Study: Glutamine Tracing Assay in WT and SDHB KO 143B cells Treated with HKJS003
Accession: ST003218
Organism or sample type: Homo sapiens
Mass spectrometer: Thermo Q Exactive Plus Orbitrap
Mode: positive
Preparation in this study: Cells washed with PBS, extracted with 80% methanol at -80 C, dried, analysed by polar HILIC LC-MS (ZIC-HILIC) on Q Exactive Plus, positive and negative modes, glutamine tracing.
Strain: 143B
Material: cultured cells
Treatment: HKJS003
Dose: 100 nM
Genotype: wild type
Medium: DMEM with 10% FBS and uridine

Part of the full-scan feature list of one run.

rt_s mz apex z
365 180.045 3.1e4 -
367 282.049 1.9e5 -
367 178.087 1.8e5 -
367 237.087 9.8e4 -
367 322.187 8.2e4 -
367 184.072 6.8e4 -
367 212.033 5.6e4 -
367 133.080 3.9e4 -
367 186.061 3.7e4 -
367 149.060 3.5e4 -
367 222.149 3.3e4 -
367 166.098 3.2e4 -
367 324.217 3.0e4 -
367 127.123 2.7e4 -
367 251.185 2.6e4 -
368 487.179 7.4e4 -
368 283.046 3.8e4 -
368 82.014 3.7e4 -
369 113.048 3.2e5 -
369 157.061 1.9e5 -
369 228.098 1.5e5 -
369 267.072 1.5e5 -
369 245.090 1.4e5 -
369 488.177 4.0e4 -
369 477.163 3.4e4 -
369 222.098 3.3e4 -
371 150.078 9.2e4 -
371 283.130 5.9e4 -
371 212.129 5.2e4 -
371 134.081 3.6e4 -
371 285.137 3.5e4 -
371 144.175 3.5e4 -
371 165.102 3.4e4 -
371 160.902 3.4e4 -
371 117.066 3.0e4 -
371 259.191 2.8e4 -
372 166.065 7.8e4 -
372 205.119 7.1e4 -
372 120.973 4.7e4 -
372 140.959 3.4e4 -
372 336.311 3.4e4 -
372 232.170 3.0e4 -
372 163.076 2.8e4 -
374 170.118 2.1e5 -
374 141.051 7.0e4 -
374 122.007 6.3e4 -
374 186.113 5.6e4 -
374 234.918 4.2e4 -
374 161.096 3.7e4 -
374 220.206 3.1e4 -
374 228.196 2.8e4 -
375 182.048 2.1e5 -
375 192.125 8.2e4 -
375 186.944 5.9e4 -
375 301.143 5.6e4 -
375 196.044 3.4e4 -
375 202.144 2.9e4 -
375 436.342 2.9e4 -
375 248.237 2.8e4 -
375 167.118 2.8e4 -
377 144.928 1.8e5 -
377 367.144 5.9e4 -
377 163.112 3.9e4 -
377 164.120 3.4e4 -
377 185.129 3.2e4 -
377 305.112 3.2e4 -
377 139.098 3.0e4 -
377 237.185 2.6e4 -
377 198.113 2.4e4 -
378 167.155 1.7e5 -
378 188.105 6.9e4 -
378 166.975 3.3e4 -
380 204.135 4.4e5 -
380 187.108 3.9e5 -
380 250.180 4.9e4 -
380 87.056 4.9e4 -
380 226.012 4.5e4 -
380 78.956 4.4e4 -
380 220.133 3.9e4 -
380 294.181 3.7e4 -
380 380.337 3.3e4 -
380 264.125 3.2e4 -
380 170.129 3.0e4 -
381 238.012 1.2e5 -
381 193.122 7.6e4 -
381 220.041 6.5e4 -
381 163.123 3.9e4 -
382 194.048 5.2e5 -
382 288.228 1.1e5 -
382 174.039 9.6e4 -
382 216.049 5.8e4 -
382 152.071 4.2e4 -
382 120.066 3.9e4 -
384 205.146 2.9e5 -
384 221.075 1.3e5 -
384 130.123 1.0e5 -
384 267.059 7.0e4 -
384 158.027 5.7e4 -
384 261.145 4.8e4 -
384 217.068 4.3e4 -
384 205.085 4.0e4 -
384 178.036 4.0e4 -
384 166.123 3.9e4 -
384 385.256 3.7e4 -
384 220.170 3.2e4 -
385 245.076 2.0e5 -
385 127.050 1.5e5 -
385 220.118 1.5e5 -
385 247.083 1.0e5 -
385 89.108 9.4e4 -
385 146.027 8.7e4 -
385 284.197 8.5e4 -
385 227.114 8.4e4 -
385 267.159 7.8e4 -
385 760.585 7.7e4 -
385 175.023 7.6e4 -
385 260.053 7.6e4 -
385 319.109 6.8e4 -
385 74.024 6.6e4 -
385 341.182 6.3e4 -
385 137.071 5.6e4 -
385 186.076 5.6e4 -
385 176.092 5.1e4 -
385 760.221 5.0e4 -
385 126.055 4.9e4 -
385 234.185 4.1e4 -
385 206.191 3.5e4 -
387 258.072 2.1e5 -
387 202.043 1.4e5 -
387 274.045 6.3e4 -
387 118.102 5.7e4 -
387 178.024 5.6e4 -
387 195.052 5.4e4 -
387 216.030 5.1e4 -
387 166.073 4.4e4 -
387 355.091 4.3e4 -
387 188.111 4.3e4 -
387 223.132 4.3e4 -
387 240.142 4.3e4 -
387 263.082 3.9e4 -
388 72.079 2.2e5 -
388 313.067 1.4e5 -
388 257.074 1.4e5 -
388 198.124 9.3e4 -
388 145.097 7.7e4 -
388 314.139 6.8e4 -
388 118.105 5.9e4 -
388 373.138 5.5e4 -
388 199.133 4.9e4 -
388 273.049 4.9e4 -
388 223.169 3.7e4 -
390 84.081 4.5e5 -
390 288.203 3.4e5 1
390 196.064 1.7e5 -
390 158.118 1.3e5 -
390 194.103 1.1e5 -
390 257.057 1.0e5 -
390 203.077 8.6e4 -
390 214.099 6.9e4 -
390 614.484 6.2e4 -
390 238.086 5.4e4 -
390 245.083 5.2e4 -
390 351.143 5.0e4 -
390 192.139 4.8e4 -
390 300.159 4.8e4 -
390 224.107 4.7e4 -
390 258.054 4.7e4 -
390 315.062 4.5e4 -
390 377.229 4.4e4 -
390 238.075 3.6e4 -
390 280.163 3.5e4 -
391 222.109 3.0e5 -
391 298.161 2.6e5 -
391 320.143 1.7e5 -
391 301.111 1.7e5 -
391 291.085 1.7e5 -
391 204.087 1.4e5 -
391 257.124 1.3e5 -
391 418.178 8.8e4 -
391 99.092 8.5e4 -
391 163.047 7.0e4 -
391 314.065 6.6e4 -
391 94.046 6.2e4 -
391 293.080 5.5e4 -
391 154.134 5.1e4 -
391 746.606 4.8e4 -
391 210.113 4.8e4 -
391 228.123 4.1e4 -
391 500.297 4.1e4 -
391 137.107 3.4e4 -
393 129.103 3.4e5 -
393 80.050 3.0e5 -
393 70.066 2.4e5 -
393 374.214 1.9e5 1
393 140.068 1.9e5 -
393 194.085 1.6e5 -
393 217.118 1.3e5 -
393 260.197 1.3e5 -
393 222.116 1.2e5 -
393 142.086 1.2e5 -
